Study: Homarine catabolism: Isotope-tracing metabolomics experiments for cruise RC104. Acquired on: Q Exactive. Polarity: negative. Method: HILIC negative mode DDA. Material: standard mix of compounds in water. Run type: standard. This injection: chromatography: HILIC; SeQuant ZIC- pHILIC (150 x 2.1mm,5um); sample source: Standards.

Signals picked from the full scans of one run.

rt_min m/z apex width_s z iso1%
19.80 153.0659 1.4e4 16 - -
19.80 93.0274 1.3e4 32 - -
19.82 232.0833 2.4e4 7 - -
19.82 221.1540 1.5e4 18 - -
19.82 117.0908 1.4e4 18 - -
19.82 226.0727 1.3e4 5 - -
19.82 96.0316 1.1e4 8 - -
19.84 162.9591 1.6e4 77 - -
19.84 206.0680 1.2e4 23 - -
19.84 92.9661 1.2e4 74 - -
19.84 168.0768 1.2e4 14 - -
19.86 135.0188 2.0e4 69 - -
19.86 235.1209 1.8e4 85 - -
19.86 245.9135 1.2e4 30 - -
19.89 126.0185 1.4e4 19 - -
19.91 206.1624 2.0e4 90 - -
19.91 193.9635 1.4e4 37 - -
19.91 240.9368 1.3e4 9 - -
19.91 276.9456 1.3e4 6 - -
19.91 164.0649 1.2e4 14 - -
19.91 195.0869 1.1e4 28 - -
19.92 212.9496 2.8e4 57 - -
19.92 273.9247 1.5e4 10 - -
19.92 167.0452 1.1e4 12 - -
19.92 147.0189 1.0e4 18 - -
19.95 218.0679 1.6e4 12 - -
19.95 190.0614 1.2e4 19 - -
19.97 118.0034 1.7e4 23 - -
19.99 121.0282 3.2e4 24 - -
20.01 212.1313 3.4e4 36 - -
20.01 169.0510 1.9e4 15 - -
20.01 211.0618 1.6e4 41 - -
20.01 157.0107 1.3e4 21 - -
20.01 109.0758 1.3e4 38 - -
20.01 92.9743 1.2e4 16 - -
20.04 214.9330 3.8e4 32 - -
20.04 255.0997 2.2e4 12 - -
20.04 243.0996 2.1e4 19 - -
20.04 229.0840 1.9e4 28 - -
20.04 123.9008 1.9e4 42 - -
20.04 268.9645 1.7e4 46 - -
20.04 72.9918 1.5e4 21 - -
20.04 61.0020 1.4e4 15 - -
20.04 185.0460 1.1e4 14 - -
20.04 216.9305 1.0e4 12 - -
20.06 212.0175 3.5e4 25 - -
20.06 212.2372 3.2e4 11 - -
20.06 211.9122 1.5e4 20 - -
20.06 174.0413 1.1e4 16 - -
20.06 152.0818 1.0e4 12 - -
20.08 332.9033 1.6e4 21 - -
20.08 293.1758 1.6e4 46 - -
20.08 172.9162 1.6e4 13 - -
20.08 136.0141 1.5e4 40 - -
20.08 155.0353 1.5e4 19 - -
20.08 156.0404 1.5e4 16 - -
20.08 160.9484 1.1e4 10 - -
20.10 61.0169 7.4e4 11 - -
20.13 61.9980 2.7e4 34 - -
20.13 61.0256 1.7e4 24 - -
20.13 99.0074 1.2e4 22 - -
20.15 234.9324 1.5e4 31 - -
20.15 207.0883 1.5e4 20 - -
20.17 211.9125 2.7e4 20 - -
20.17 203.9283 1.9e4 22 - -
20.17 240.9369 1.3e4 12 - -
20.17 107.0602 1.0e4 20 - -
20.19 215.0821 1.7e4 32 - -
20.22 252.9426 1.4e4 8 - -
20.24 230.9668 1.7e4 46 - -
20.26 122.0711 1.9e4 53 - -
20.26 192.0771 1.7e4 17 - -
20.26 106.0478 1.6e4 21 - -
20.26 199.0730 1.4e4 28 - -
20.26 84.0441 1.4e4 42 - -
20.26 181.0723 1.1e4 29 - -
20.28 212.8748 3.0e4 12 - -
20.28 220.9160 1.3e4 28 - -
20.28 95.9748 1.1e4 13 - -
20.30 61.0168 6.4e4 8 - -
20.30 292.9233 1.9e4 37 - -
20.30 255.0998 1.8e4 15 - -
20.30 199.1696 1.6e4 67 - -
20.30 276.9456 1.4e4 19 - -
20.30 139.0614 1.4e4 31 - -
20.30 262.9135 1.3e4 11 - -
20.32 211.0665 1.9e4 16 - -
20.32 109.0030 1.8e4 53 - -
20.32 137.0709 1.5e4 48 - -
20.32 61.0036 1.5e4 26 - -
20.35 188.0570 3.0e4 14 - -
20.35 85.0282 2.9e4 26 - -
20.35 253.9023 1.8e4 44 - -
20.35 114.0548 1.3e4 15 - -
20.35 178.0725 1.2e4 18 - -
20.37 107.0367 2.9e4 76 - -
20.37 98.9655 2.2e4 37 - -
20.37 168.0769 1.8e4 21 - -
20.37 189.0410 1.8e4 62 - -
20.37 121.0031 1.7e4 21 - -
